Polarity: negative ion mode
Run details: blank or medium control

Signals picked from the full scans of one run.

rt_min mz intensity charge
23.30 278.042 1.6e5 -
23.30 192.004 1.0e5 -
23.33 195.509 1.4e5 -
23.33 306.037 1.2e5 -
23.33 273.088 9.8e4 -
23.33 232.025 8.7e4 -
23.37 178.019 1.5e5 -
23.37 285.016 1.3e5 -
23.37 239.058 1.2e5 -
23.37 99.018 1.2e5 -
23.37 269.248 1.0e5 -
23.37 238.046 8.8e4 -
23.40 346.032 1.5e5 -
23.40 77.013 1.4e5 -
23.40 266.031 1.3e5 -
23.40 150.029 1.2e5 -
23.43 344.016 1.5e5 -
23.43 110.023 1.5e5 -
23.43 189.004 1.4e5 -
23.43 190.517 9.1e4 -
23.47 93.000 1.6e5 -
23.47 361.043 1.4e5 -
23.47 395.026 1.4e5 -
23.47 215.020 1.3e5 -
23.47 337.021 1.2e5 -
23.50 231.015 1.5e5 -
23.50 237.004 1.5e5 -
23.50 222.014 1.2e5 -
23.54 275.031 1.6e5 -
23.54 131.011 1.3e5 -
23.54 251.050 1.2e5 -
23.54 182.963 1.0e5 -
23.54 310.989 9.0e4 -
23.57 162.996 1.1e5 -
23.57 124.003 1.1e5 -
23.57 128.070 1.0e5 -
23.60 393.058 1.6e5 -
23.63 193.070 1.2e5 -
23.63 157.506 1.2e5 -
23.63 211.132 8.5e4 -
23.63 139.014 7.8e4 -
23.66 243.999 1.4e5 -
23.66 123.019 1.3e5 -
23.66 262.000 1.2e5 -
23.70 215.020 1.2e5 -
23.70 79.955 1.1e5 -
23.70 232.046 8.6e4 -
23.73 250.144 1.0e5 -
23.73 258.005 9.0e4 -
23.73 137.023 8.3e4 -
23.76 152.070 1.4e5 -
23.79 116.933 1.3e5 -
23.79 199.036 1.1e5 -
23.83 132.937 1.5e5 -
23.83 262.019 1.2e5 -
23.86 160.507 1.5e5 -
23.86 113.034 1.2e5 -
23.86 255.026 9.8e4 -
23.86 162.996 9.3e4 -
23.89 146.017 1.6e5 -
23.89 113.023 1.4e5 -
23.89 225.043 1.4e5 -
23.89 159.101 1.3e5 -
23.93 274.047 1.5e5 -
23.93 98.034 1.1e5 -
23.96 96.976 1.6e5 -
23.96 118.007 1.5e5 -
23.96 268.010 1.4e5 -
23.96 237.090 1.4e5 -
23.96 330.998 1.3e5 -
23.99 238.107 1.5e5 -
23.99 162.955 1.5e5 -
23.99 207.017 1.4e5 -
23.99 152.011 1.1e5 -
23.99 345.048 9.0e4 -
24.02 189.023 1.5e5 -
24.02 169.998 1.3e5 -
24.02 124.988 1.1e5 -
24.02 172.956 1.1e5 -
24.02 282.016 1.1e5 -
24.06 125.096 1.1e5 -
24.09 88.047 1.6e5 -
24.09 123.055 1.1e5 -
24.12 260.042 1.6e5 -
24.12 166.009 1.4e5 -
24.12 290.042 1.3e5 -
24.12 216.015 1.3e5 -
24.12 237.023 1.3e5 -
24.12 149.059 1.2e5 -
24.12 204.514 8.5e4 -
24.15 324.046 1.5e5 -
24.15 310.011 1.4e5 -
24.15 347.046 1.4e5 -
24.19 101.034 1.6e5 -
24.22 124.982 1.5e5 -
24.22 220.036 1.4e5 -
24.22 218.023 1.3e5 -
24.22 140.070 1.2e5 -
24.22 317.053 1.1e5 -
24.22 193.070 1.0e5 -
24.25 297.152 1.6e5 -
24.25 183.021 1.3e5 -
24.29 260.042 1.4e5 -
24.29 152.070 1.3e5 -
24.29 127.004 1.1e5 -
24.29 238.046 9.8e4 -
24.32 237.090 1.4e5 -
24.32 248.032 1.2e5 -
24.32 156.011 1.2e5 -
24.32 131.011 1.2e5 -
24.32 135.018 9.5e4 -
24.36 275.042 1.1e5 -
24.39 172.014 1.6e5 -
24.39 173.993 1.3e5 -
24.42 296.031 1.6e5 -
24.42 208.038 1.5e5 -
24.42 159.065 1.2e5 -
24.45 94.992 1.5e5 -
24.45 142.003 1.4e5 -
24.45 149.976 1.3e5 -
24.45 210.050 1.1e5 -
24.45 123.055 1.0e5 -
24.48 134.034 1.5e5 -
24.48 125.012 1.3e5 -
24.48 289.010 1.3e5 -
24.48 275.032 8.5e4 -
24.52 257.238 1.4e5 -
24.52 211.008 1.3e5 -
24.55 113.034 1.2e5 -
24.55 215.020 1.2e5 -
24.55 173.117 1.1e5 -
24.55 195.509 1.1e5 -
24.55 121.039 1.1e5 -
24.55 182.004 9.8e4 -
24.58 181.998 1.5e5 -
24.58 236.032 1.2e5 -
24.58 193.070 9.6e4 -
24.58 257.021 7.6e4 -
24.61 130.049 1.3e5 -
24.61 237.016 1.2e5 -
24.61 124.977 1.2e5 -
24.61 225.043 1.1e5 -
24.61 165.039 9.8e4 -
24.61 110.071 9.0e4 -
24.65 296.031 1.6e5 -
24.65 641.569 1.6e5 -
24.65 167.008 1.2e5 -
24.65 136.039 9.4e4 -
24.65 183.101 8.9e4 -
24.68 116.985 1.5e5 -
24.68 278.042 1.4e5 -
24.68 231.015 1.1e5 -
24.68 162.954 8.2e4 -
24.71 151.039 1.6e5 -
24.71 255.026 1.3e5 -
24.71 93.000 1.1e5 -
24.75 239.139 1.5e5 -
24.75 210.041 1.2e5 -
24.78 395.046 1.6e5 -
24.78 114.055 1.5e5 -
24.78 395.026 1.4e5 -
24.78 144.065 1.4e5 -
24.78 232.026 9.9e4 -
24.78 331.031 9.6e4 -
24.81 218.023 1.3e5 -
24.81 151.050 1.3e5 -
24.81 312.027 1.2e5 -
24.81 260.041 1.2e5 -
24.81 293.042 1.1e5 -
24.81 149.059 9.5e4 -
24.81 282.251 9.0e4 -
24.84 220.036 1.2e5 -
24.84 152.500 1.2e5 -
24.84 149.944 1.1e5 -
24.84 189.004 8.2e4 -
24.88 157.964 1.3e5 -
24.88 172.141 8.4e4 -
24.91 193.025 1.3e5 -
24.91 232.046 9.4e4 -
24.94 248.031 1.2e5 -
24.98 303.037 1.3e5 -
24.98 152.011 1.3e5 -
24.98 177.012 1.0e5 -
25.01 183.021 1.5e5 -
25.01 102.018 1.3e5 -
25.01 223.025 1.3e5 -
25.04 273.088 1.4e5 -
25.04 161.017 1.4e5 -
25.04 94.991 1.2e5 -
25.04 262.047 1.1e5 -
25.08 199.036 1.3e5 -
25.08 237.004 9.9e4 -
25.11 165.039 9.9e4 -
25.11 192.030 9.4e4 -
25.14 125.013 1.5e5 -
25.14 249.999 1.4e5 -
25.14 127.004 1.1e5 -
25.14 199.096 9.0e4 -
25.17 90.008 1.3e5 -
25.17 290.042 1.1e5 -
